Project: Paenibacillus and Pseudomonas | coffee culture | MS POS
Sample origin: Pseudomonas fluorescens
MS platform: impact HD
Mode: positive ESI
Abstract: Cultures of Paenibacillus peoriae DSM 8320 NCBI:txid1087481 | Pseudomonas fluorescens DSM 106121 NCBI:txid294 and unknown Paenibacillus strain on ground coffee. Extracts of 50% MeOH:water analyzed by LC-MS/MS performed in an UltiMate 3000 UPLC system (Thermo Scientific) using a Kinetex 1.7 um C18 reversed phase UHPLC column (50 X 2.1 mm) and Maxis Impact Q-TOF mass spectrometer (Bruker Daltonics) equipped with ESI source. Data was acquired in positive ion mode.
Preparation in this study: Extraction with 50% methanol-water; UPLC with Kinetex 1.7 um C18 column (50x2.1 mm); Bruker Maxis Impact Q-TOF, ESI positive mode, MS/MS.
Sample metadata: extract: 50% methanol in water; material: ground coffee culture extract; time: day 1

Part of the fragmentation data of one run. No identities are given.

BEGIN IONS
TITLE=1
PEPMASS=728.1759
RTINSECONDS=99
377.0728 100
163.0057 63
355.0890 13
378.0766 11
374.0663 11
164.0092 6
585.1111 4
END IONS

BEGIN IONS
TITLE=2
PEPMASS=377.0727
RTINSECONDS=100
163.0053 100
377.0736 43
135.0063 32
195.0582 26
164.0094 25
215.0259 19
144.9922 18
273.0085 17
116.9913 9
184.9896 8
230.9943 7
123.0029 7
255.9988 7
142.9652 7
88.9893 6
254.9979 6
170.9646 6
165.0224 6
END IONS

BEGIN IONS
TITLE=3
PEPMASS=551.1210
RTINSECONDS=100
195.0587 100
163.0056 59
196.0620 11
164.0091 6
END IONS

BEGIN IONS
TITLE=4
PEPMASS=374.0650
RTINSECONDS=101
163.0054 100
135.0062 11
164.0085 10
144.9918 8
273.0087 7
165.0205 4
249.0076 4
230.9922 4
195.0580 3
123.0037 3
END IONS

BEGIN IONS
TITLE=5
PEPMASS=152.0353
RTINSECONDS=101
134.0220 100
110.0172 41
126.0151 23
111.9961 17
152.0357 11
108.0011 10
109.0081 9
119.0213 8
93.9817 8
135.0251 8
79.0024 7
107.0184 6
135.0533 6
106.0217 5
150.0554 5
79.9994 5
80.9851 5
118.0152 5
END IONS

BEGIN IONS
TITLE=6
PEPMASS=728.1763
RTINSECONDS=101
377.0730 100
163.0054 62
355.0897 12
378.0763 11
374.0648 9
164.0090 6
585.1128 5
END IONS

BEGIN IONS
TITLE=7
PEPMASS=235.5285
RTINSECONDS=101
163.0057 100
135.0058 24
144.9918 19
124.9507 18
142.9659 18
184.9818 15
160.9780 14
230.9940 13
212.9804 11
116.9911 11
132.9195 10
150.9334 9
88.9908 9
164.0090 8
202.9945 7
122.0206 6
190.0573 6
109.0089 5
END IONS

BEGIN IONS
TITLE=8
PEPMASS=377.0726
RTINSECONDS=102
163.0055 100
377.0729 41
195.0575 31
135.0061 31
273.0091 21
144.9918 19
164.0094 18
215.0250 12
254.9953 12
116.9918 10
249.0066 9
230.9937 8
197.0128 7
165.0196 7
267.0178 7
257.0125 7
274.0129 6
236.9844 6
END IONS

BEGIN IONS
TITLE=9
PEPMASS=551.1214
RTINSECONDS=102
195.0587 100
163.0055 62
196.0617 10
164.0090 6
429.0624 3
END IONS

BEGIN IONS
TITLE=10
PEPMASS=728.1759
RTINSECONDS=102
377.0729 100
163.0056 66
355.0897 13
378.0763 12
374.0644 9
164.0098 8
585.1103 5
END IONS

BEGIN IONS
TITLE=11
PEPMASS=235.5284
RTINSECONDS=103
163.0057 100
135.0064 26
124.9506 18
142.9648 17
144.9919 15
202.9954 15
160.9781 13
116.9916 12
230.9941 12
132.9189 10
212.9789 10
184.9820 9
170.9638 8
150.9339 7
164.0089 7
178.9904 5
122.0210 5
109.0079 5
END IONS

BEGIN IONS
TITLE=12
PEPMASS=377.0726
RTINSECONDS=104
163.0053 100
377.0716 36
135.0055 32
195.0596 23
273.0093 18
164.0085 18
144.9919 18
254.9951 10
116.9914 9
236.9820 9
215.0262 8
197.0138 7
170.9636 7
249.0036 6
142.9648 6
230.9922 6
375.1483 6
160.9789 5
END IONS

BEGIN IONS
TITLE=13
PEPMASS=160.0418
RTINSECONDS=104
160.0413 100
88.9905 57
130.0263 45
117.0154 26
98.9300 21
135.0056 18
116.9912 15
115.0117 14
110.9871 12
132.0410 11
93.0104 9
116.9444 9
146.0472 9
79.9976 8
80.9817 8
134.9567 6
118.0221 6
131.0268 6
END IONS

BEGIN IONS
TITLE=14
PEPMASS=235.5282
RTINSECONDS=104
163.0056 100
135.0066 27
142.9650 21
230.9936 17
144.9910 16
124.9502 15
116.9909 14
160.9778 11
132.9200 10
184.9832 8
212.9811 7
202.9939 7
150.9326 7
88.9912 6
164.0088 6
122.0202 5
170.9645 5
188.9771 5
END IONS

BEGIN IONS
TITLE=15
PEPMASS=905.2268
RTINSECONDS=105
163.0054 100
374.0640 55
551.1223 41
747.1472 25
551.6229 25
585.1113 12
552.1243 11
164.0087 10
748.1514 10
375.0683 9
195.0576 8
383.0700 5
552.6258 4
517.1308 4
553.1328 4
325.0554 4
586.1185 4
749.1554 3
END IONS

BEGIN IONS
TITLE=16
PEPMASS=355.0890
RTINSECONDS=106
163.0055 100
135.0057 17
144.9918 13
164.0090 9
116.9915 4
END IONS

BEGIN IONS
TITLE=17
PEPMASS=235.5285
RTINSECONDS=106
163.0054 100
135.0067 21
124.9506 17
144.9911 15
230.9939 13
160.9783 12
212.9811 11
142.9635 11
184.9819 10
202.9959 7
116.9924 7
164.0088 7
188.9766 6
170.9652 6
166.9690 6
132.9185 6
88.9910 5
150.9325 5
END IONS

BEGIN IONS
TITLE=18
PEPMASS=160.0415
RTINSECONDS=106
160.0416 100
88.9905 78
130.0261 48
116.9915 31
135.0065 27
117.0152 27
98.9301 26
116.9448 16
146.0479 15
93.0104 11
110.9893 10
131.0338 10
80.9826 8
115.0127 8
134.0220 7
62.9691 7
132.0410 7
118.0243 5
END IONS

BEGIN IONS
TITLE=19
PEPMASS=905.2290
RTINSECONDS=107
163.0056 100
374.0650 61
551.1235 51
747.1490 29
551.6240 27
552.1282 13
164.0096 12
585.1110 12
195.0598 9
748.1522 8
375.0705 7
552.6271 5
586.1117 4
383.0697 4
749.1530 4
376.0666 3
END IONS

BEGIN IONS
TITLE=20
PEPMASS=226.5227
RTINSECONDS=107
163.0058 100
135.0049 28
144.9923 17
116.9912 15
202.9947 14
215.0655 14
142.9642 12
160.9780 11
206.0910 10
212.9790 9
124.9499 8
200.9557 8
164.0080 7
178.0921 7
224.1016 6
152.9513 6
168.0363 6
180.0707 6
END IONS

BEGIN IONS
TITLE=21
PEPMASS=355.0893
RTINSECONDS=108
163.0055 100
135.0058 16
144.9919 12
164.0091 9
116.9917 4
END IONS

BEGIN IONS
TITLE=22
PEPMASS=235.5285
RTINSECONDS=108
163.0054 100
135.0059 29
142.9645 21
230.9914 18
144.9913 17
116.9912 16
124.9510 12
184.9804 11
150.9331 11
202.9950 10
88.9902 9
164.0094 9
132.9200 9
212.9800 8
170.9652 7
98.9295 6
160.9796 6
233.0752 5
END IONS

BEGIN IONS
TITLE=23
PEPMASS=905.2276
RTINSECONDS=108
163.0051 100
374.0639 67
551.1229 52
747.1485 29
551.6235 25
552.1265 13
585.1105 12
748.1547 10
164.0085 9
195.0587 9
375.0661 7
586.1142 4
567.1013 3
325.0524 3
END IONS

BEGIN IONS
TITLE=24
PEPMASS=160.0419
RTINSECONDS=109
88.9910 100
160.0420 92
130.0246 41
98.9305 34
116.9926 33
135.0068 33
117.0162 28
116.9433 20
118.0205 17
80.9842 15
146.0473 13
93.0114 12
132.0424 10
145.0403 10
115.0105 10
107.0055 9
134.9572 9
110.9876 8
END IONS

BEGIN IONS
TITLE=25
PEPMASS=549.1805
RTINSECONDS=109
195.0586 100
163.0056 51
196.0616 11
164.0091 5
429.0623 3
END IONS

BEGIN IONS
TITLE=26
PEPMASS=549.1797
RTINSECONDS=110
195.0587 100
163.0054 50
196.0613 10
164.0093 4
138.0278 3
429.0615 3
END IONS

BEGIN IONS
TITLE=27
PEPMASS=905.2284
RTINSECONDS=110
163.0053 100
374.0650 74
551.1233 55
747.1489 33
551.6224 27
748.1534 13
164.0077 12
585.1107 12
552.1252 10
375.0645 8
749.1538 5
195.0601 5
567.0981 4
586.1150 4
355.0938 4
411.0472 3
552.6245 3
END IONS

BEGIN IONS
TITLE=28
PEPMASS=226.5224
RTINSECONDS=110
163.0051 100
135.0063 33
124.9507 18
144.9886 17
116.9919 15
160.9785 13
142.9643 13
215.0691 11
202.9954 11
164.0085 10
212.9801 10
121.0251 7
208.0679 7
86.0465 6
88.9896 6
206.0538 6
184.9816 5
124.9884 5
END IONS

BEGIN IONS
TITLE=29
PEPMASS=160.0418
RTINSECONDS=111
88.9906 100
160.0408 67
98.9295 37
130.0261 34
116.9926 32
135.0061 24
117.0151 20
116.9441 19
62.9685 12
146.0444 11
110.9895 9
118.0243 8
78.9922 7
131.0342 7
134.9580 6
158.0596 6
115.0118 6
80.9833 6
END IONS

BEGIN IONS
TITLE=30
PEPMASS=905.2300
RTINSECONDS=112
163.0054 100
374.0653 64
551.1227 53
747.1486 29
551.6245 24
552.1244 13
585.1126 13
748.1533 12
164.0086 9
375.0684 7
195.0580 5
552.6260 5
749.1529 4
586.1122 3
END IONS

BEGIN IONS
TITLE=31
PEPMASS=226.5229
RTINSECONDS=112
163.0055 100
135.0054 35
124.9513 28
144.9921 22
142.9647 14
167.0388 10
160.9795 10
88.9913 9
184.9810 8
164.0124 8
202.9953 8
215.0679 7
116.9942 7
126.0140 7
166.9700 6
212.9785 6
105.0257 6
136.0139 6
END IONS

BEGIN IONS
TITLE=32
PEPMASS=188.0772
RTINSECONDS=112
188.0769 100
144.0440 49
107.0291 18
145.0511 10
122.0190 7
94.0175 6
95.0030 6
186.0623 6
158.0618 6
160.0783 5
131.0316 5
130.0277 5
172.0422 4
125.0072 4
80.9831 4
160.0406 3
147.0323 3
158.0255 3
END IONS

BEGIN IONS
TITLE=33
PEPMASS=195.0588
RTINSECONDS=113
138.0285 100
195.0588 28
110.0281 23
123.0022 13
83.0112 6
139.0317 5
108.9962 3
END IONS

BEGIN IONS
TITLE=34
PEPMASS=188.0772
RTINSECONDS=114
188.0771 100
144.0440 64
107.0287 24
145.0498 13
95.0020 9
94.0186 7
172.0443 7
131.0336 6
125.0064 5
158.0611 5
173.0494 4
130.0261 4
160.0781 4
146.0576 3
122.0190 3
186.0603 2
93.0113 2
END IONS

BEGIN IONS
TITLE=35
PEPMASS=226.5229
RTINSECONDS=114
163.0056 100
135.0058 28
124.9505 23
144.9915 19
142.9645 17
116.9914 15
160.9780 13
202.9966 12
184.9844 10
170.0337 10
178.0523 9
215.0679 8
164.0094 8
208.0686 7
166.9682 7
170.9628 7
136.0726 7
88.9910 7
END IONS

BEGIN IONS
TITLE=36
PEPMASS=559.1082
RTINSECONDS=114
163.0057 100
177.0245 24
409.0100 15
164.0091 11
144.9926 11
195.0576 9
377.0723 8
411.0499 6
429.0627 5
135.0038 4
178.0251 4
391.0031 4
378.0753 3
378.9814 3
END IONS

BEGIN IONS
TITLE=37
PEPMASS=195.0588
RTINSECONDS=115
138.0285 100
195.0587 29
110.0281 24
123.0021 15
83.0111 7
139.0315 5
108.9963 4
END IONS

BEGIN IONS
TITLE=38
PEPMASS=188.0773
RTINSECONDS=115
188.0773 100
144.0442 61
107.0293 20
95.0025 11
145.0497 9
94.0185 8
172.0437 7
131.0338 5
130.0257 4
158.0631 4
160.0777 4
125.0072 4
173.0499 3
122.0185 2
146.0588 2
92.0030 2
147.0306 2
END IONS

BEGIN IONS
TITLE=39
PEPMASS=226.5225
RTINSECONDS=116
163.0056 100
124.9520 25
135.0053 24
142.9647 22
144.9918 17
116.9911 11
160.9788 10
184.9838 8
88.9911 8
136.0385 6
164.0066 6
212.9800 6
86.0479 5
164.0712 5
202.9937 5
107.0052 5
167.0376 5
153.1022 5
END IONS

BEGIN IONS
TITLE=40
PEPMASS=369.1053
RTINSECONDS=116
177.0233 100
144.9918 62
163.0054 31
116.9918 14
178.0274 10
149.0231 9
135.0064 6
145.9948 5
END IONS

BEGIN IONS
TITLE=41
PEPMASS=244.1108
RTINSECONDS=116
214.0592 100
229.0851 77
244.1110 41
163.0056 19
186.0606 17
215.0640 14
230.0881 8
135.0057 8
144.9918 8
124.9516 7
116.9916 5
108.0012 4
160.9785 4
123.0041 4
142.9641 3
86.0480 3
END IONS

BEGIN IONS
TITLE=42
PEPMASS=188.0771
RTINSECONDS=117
188.0771 100
144.0437 64
107.0290 19
145.0500 11
95.0025 9
172.0434 7
94.0185 7
160.0773 4
130.0270 4
158.0617 4
173.0519 4
131.0338 4
125.0062 3
186.0603 3
146.0584 3
147.0315 2
158.0255 2
END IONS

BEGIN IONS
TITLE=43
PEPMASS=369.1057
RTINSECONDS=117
177.0233 100
144.9919 58
163.0053 23
178.0264 11
116.9915 10
149.0233 8
145.9949 7
195.0585 6
END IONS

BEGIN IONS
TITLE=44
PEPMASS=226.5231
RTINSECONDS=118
163.0057 100
124.9507 48
160.9778 30
135.0043 29
142.9628 28
144.9915 21
164.0715 21
184.9830 19
170.0326 19
164.0069 18
178.9918 15
202.9956 15
116.9919 13
86.0117 12
208.0710 12
88.9916 10
164.0403 10
114.0498 9
END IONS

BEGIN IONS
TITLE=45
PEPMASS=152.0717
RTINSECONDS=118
152.0715 100
134.0215 36
109.0075 13
150.0539 12
95.9986 11
135.0537 10
80.9831 9
110.0179 9
81.9803 9
94.0187 7
106.0216 6
124.0365 6
136.0363 6
122.0188 5
126.0152 5
122.0428 5
137.0457 5
107.0289 5
END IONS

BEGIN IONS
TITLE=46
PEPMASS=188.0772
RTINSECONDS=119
188.0773 100
144.0443 60
107.0294 22
145.0508 10
94.0182 9
172.0431 8
95.0028 7
131.0344 5
158.0622 5
160.0766 4
125.0061 3
173.0515 3
147.0316 3
146.0592 3
130.0268 3
92.0023 2
108.0318 2
END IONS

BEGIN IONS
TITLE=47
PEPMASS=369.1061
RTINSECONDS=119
177.0233 100
144.9917 56
163.0058 11
178.0268 10
116.9921 9
149.0239 8
145.9950 6
195.0594 3
END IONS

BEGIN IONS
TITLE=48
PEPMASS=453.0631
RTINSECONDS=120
163.0056 100
273.0084 43
195.0585 37
254.9958 27
236.9836 21
429.0608 18
144.9925 17
135.0067 12
411.0527 12
95.9990 10
218.9704 8
164.0076 7
276.0647 7
430.0647 6
124.9518 6
177.0249 6
450.1774 6
258.0937 6
END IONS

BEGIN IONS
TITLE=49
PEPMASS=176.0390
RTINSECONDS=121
108.0007 100
176.0394 27
133.0131 26
134.0214 20
120.0400 15
148.0396 13
146.0243 12
126.0147 7
109.0060 6
80.9842 5
79.9993 5
132.0415 5
147.0305 5
116.9926 3
106.0222 3
END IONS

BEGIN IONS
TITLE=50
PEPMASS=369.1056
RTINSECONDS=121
177.0233 100
144.9919 62
163.0058 11
178.0268 11
116.9915 11
147.0075 11
149.0231 10
145.9956 6
195.0593 4
END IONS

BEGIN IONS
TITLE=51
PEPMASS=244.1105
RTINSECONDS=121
214.0597 100
229.0858 68
244.1111 35
163.0053 18
186.0598 17
215.0643 13
142.9635 8
144.9947 8
230.0892 7
187.0662 6
86.0478 6
83.9941 6
135.0052 5
116.9915 5
149.0727 5
124.9509 5
177.0215 5
231.0623 4
END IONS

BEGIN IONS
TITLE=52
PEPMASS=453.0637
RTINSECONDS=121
163.0052 100
195.0587 55
273.0076 31
236.9837 20
177.0217 19
254.9934 18
429.0635 16
144.9906 14
227.1145 12
135.0042 10
95.9988 10
393.0405 9
164.0099 9
333.0100 8
290.1135 8
450.1736 8
451.1654 7
196.0592 7
END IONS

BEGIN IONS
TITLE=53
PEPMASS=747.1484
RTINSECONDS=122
377.0730 100
391.0892 67
163.0056 39
177.0229 21
378.0773 18
429.0658 16
747.1498 15
392.0932 12
393.0396 10
411.0481 9
199.0071 9
197.0137 6
573.0916 6
729.1375 5
393.0959 5
379.0822 5
273.0100 5
195.0571 5
END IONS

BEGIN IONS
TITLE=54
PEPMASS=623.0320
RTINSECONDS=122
623.0317 100
540.0023 94
477.9825 35
558.0133 31
455.9786 17
393.9583 17
475.9881 16
415.9618 12
413.9673 11
541.0089 10
331.9374 9
163.0050 8
351.9477 6
289.9222 5
195.0600 5
END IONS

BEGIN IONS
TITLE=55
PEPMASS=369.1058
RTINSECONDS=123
177.0231 100
144.9916 63
147.0079 24
163.0052 11
178.0264 11
149.0237 9
195.0578 8
116.9917 8
145.9961 7
208.0710 3
135.0049 3
148.0108 3
END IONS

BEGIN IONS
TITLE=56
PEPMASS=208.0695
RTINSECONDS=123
147.0079 100
119.0076 64
91.0066 34
148.0406 12
138.0168 12
206.0895 11
148.0096 11
164.0754 10
134.0233 9
178.0541 8
136.0380 8
160.0431 8
146.0250 7
117.0174 7
120.0073 7
125.0319 7
208.0710 6
188.0397 6
END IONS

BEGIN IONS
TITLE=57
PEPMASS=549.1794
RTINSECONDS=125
195.0586 100
163.0055 28
196.0619 11
138.0286 4
164.0087 3
END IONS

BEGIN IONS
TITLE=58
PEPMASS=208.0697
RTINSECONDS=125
147.0081 100
119.0078 55
91.0070 27
148.0399 15
160.0427 12
138.0165 10
148.0114 8
208.0700 8
146.0240 8
164.0734 8
120.0117 7
122.0203 7
162.0573 7
206.0527 6
134.0197 6
188.0402 6
110.0177 5
190.0590 5
END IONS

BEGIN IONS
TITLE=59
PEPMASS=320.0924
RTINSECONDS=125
318.1187 100
195.0580 57
95.9990 42
318.1520 33
232.0444 29
120.0378 22
241.0538 17
137.0229 16
302.1198 15
304.1007 15
258.0912 15
126.0157 14
173.0615 14
300.1072 13
232.0713 12
123.9997 12
150.0222 12
302.0865 12
END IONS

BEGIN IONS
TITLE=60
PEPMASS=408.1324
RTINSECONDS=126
241.0541 100
232.0483 63
195.0590 55
320.0920 45
217.0442 19
204.0347 8
210.0498 7
196.0616 6
223.0423 5
242.0564 5
406.1752 4
153.0085 4
214.0353 4
166.0122 4
235.0537 3
406.1476 3
287.0496 3
END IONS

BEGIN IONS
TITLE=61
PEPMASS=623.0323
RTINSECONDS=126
623.0321 100
540.0031 82
477.9835 34
558.0140 31
475.9867 19
455.9784 15
415.9632 14
393.9591 12
195.0582 11
413.9668 9
331.9394 9
541.0056 9
163.0060 7
351.9477 6
289.9246 6
353.9415 5
457.9772 4
END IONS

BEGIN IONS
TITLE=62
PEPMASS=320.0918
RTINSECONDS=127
318.1177 100
195.0595 55
318.1578 44
241.0534 37
318.0813 26
274.0830 26
95.9977 23
232.0482 18
300.0996 17
204.0344 17
138.0282 16
272.1079 14
277.0541 14
173.0587 14
153.0080 14
216.0763 14
302.0870 14
258.0923 13
END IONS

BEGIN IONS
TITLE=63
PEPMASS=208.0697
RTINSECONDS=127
147.0079 100
119.0079 62
91.0069 19
148.0399 9
190.0563 8
148.0111 7
208.0711 7
134.0211 6
120.0131 6
206.0901 5
160.0419 5
164.0375 5
164.0749 5
136.0375 4
149.0100 4
146.0252 4
162.0555 4
178.0539 4
END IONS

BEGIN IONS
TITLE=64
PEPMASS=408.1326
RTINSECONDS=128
241.0542 100
232.0483 67
320.0916 49
195.0591 31
217.0438 27
204.0349 9
223.0428 8
235.0564 6
210.0496 6
287.0481 5
194.0508 5
242.0556 5
321.0945 4
214.0340 3
166.0121 3
196.0633 3
END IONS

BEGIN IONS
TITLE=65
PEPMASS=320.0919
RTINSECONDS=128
318.1192 100
195.0585 54
318.1560 52
232.0480 36
241.0547 34
166.0104 20
204.0361 20
277.0497 19
190.0578 18
318.0829 17
295.0684 16
300.1075 15
95.9996 15
302.1199 15
163.0543 15
175.0173 15
258.0908 14
143.9996 14
END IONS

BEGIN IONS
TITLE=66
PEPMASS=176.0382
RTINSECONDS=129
134.0217 100
120.0393 88
108.0009 84
176.0391 71
133.0134 31
132.0422 27
147.0322 26
174.0593 25
146.0240 23
148.0382 23
80.9836 17
107.0286 14
118.0227 11
106.0208 11
144.0445 11
91.0075 9
126.9858 9
149.0445 9
END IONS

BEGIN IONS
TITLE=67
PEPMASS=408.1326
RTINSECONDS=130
241.0540 100
232.0483 76
320.0915 41
217.0436 36
195.0584 28
204.0350 11
223.0423 9
235.0562 8
287.0482 6
210.0504 5
242.0549 4
269.0356 4
194.0504 4
175.0191 4
166.0122 4
196.0616 4
233.0505 3
218.0474 3
END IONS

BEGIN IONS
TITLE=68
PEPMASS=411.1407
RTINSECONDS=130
217.0437 100
241.0541 56
195.0589 54
232.0484 49
204.0351 33
166.0123 19
235.0561 18
175.0190 15
98.9292 13
218.0497 12
311.0499 12
329.0622 12
153.0065 11
194.0501 11
287.0470 11
144.0006 9
195.0277 8
320.0926 8
END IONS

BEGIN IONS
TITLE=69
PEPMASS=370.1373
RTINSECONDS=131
147.0079 100
148.0112 13
208.0694 12
163.0050 12
195.0588 11
177.0234 7
144.9912 5
119.0080 3
END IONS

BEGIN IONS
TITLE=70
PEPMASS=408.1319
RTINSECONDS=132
241.0537 100
232.0481 75
320.0916 45
195.0585 37
217.0432 33
204.0342 11
223.0420 9
235.0556 8
287.0464 5
210.0486 5
242.0565 5
194.0513 5
196.0606 5
166.0117 4
269.0359 4
233.0495 4
175.0188 4
END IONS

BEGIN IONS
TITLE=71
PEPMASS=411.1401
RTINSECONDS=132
217.0438 100
195.0585 96
241.0537 89
232.0478 65
204.0344 47
166.0129 29
98.9305 24
287.0468 24
329.0615 21
194.0510 20
138.0287 17
235.0559 17
143.9998 17
153.0074 17
311.0498 16
218.0481 16
175.0183 16
320.0918 15
END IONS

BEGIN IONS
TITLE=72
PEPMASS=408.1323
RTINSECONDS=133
241.0543 100
232.0481 71
195.0588 63
320.0913 33
217.0433 18
204.0350 11
196.0622 8
287.0470 7
223.0423 7
210.0505 7
242.0556 5
194.0504 5
138.0279 4
166.0122 4
269.0348 4
175.0184 4
235.0557 3
234.0457 3
END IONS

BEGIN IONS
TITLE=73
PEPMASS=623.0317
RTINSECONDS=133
623.0320 100
540.0025 82
477.9822 34
558.0135 31
455.9807 17
393.9590 17
475.9850 15
413.9673 11
415.9629 10
195.0586 10
541.0037 8
163.0048 7
331.9386 7
351.9456 6
289.9238 6
559.0200 5
END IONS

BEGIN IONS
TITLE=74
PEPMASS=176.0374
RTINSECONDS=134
134.0218 100
120.0397 99
176.0387 45
108.0013 45
148.0393 35
147.0312 35
132.0409 28
174.0600 26
133.0132 19
107.0284 17
146.0241 17
106.0209 13
98.9290 11
133.0476 11
80.9829 10
118.0228 8
145.0444 8
144.0427 8
END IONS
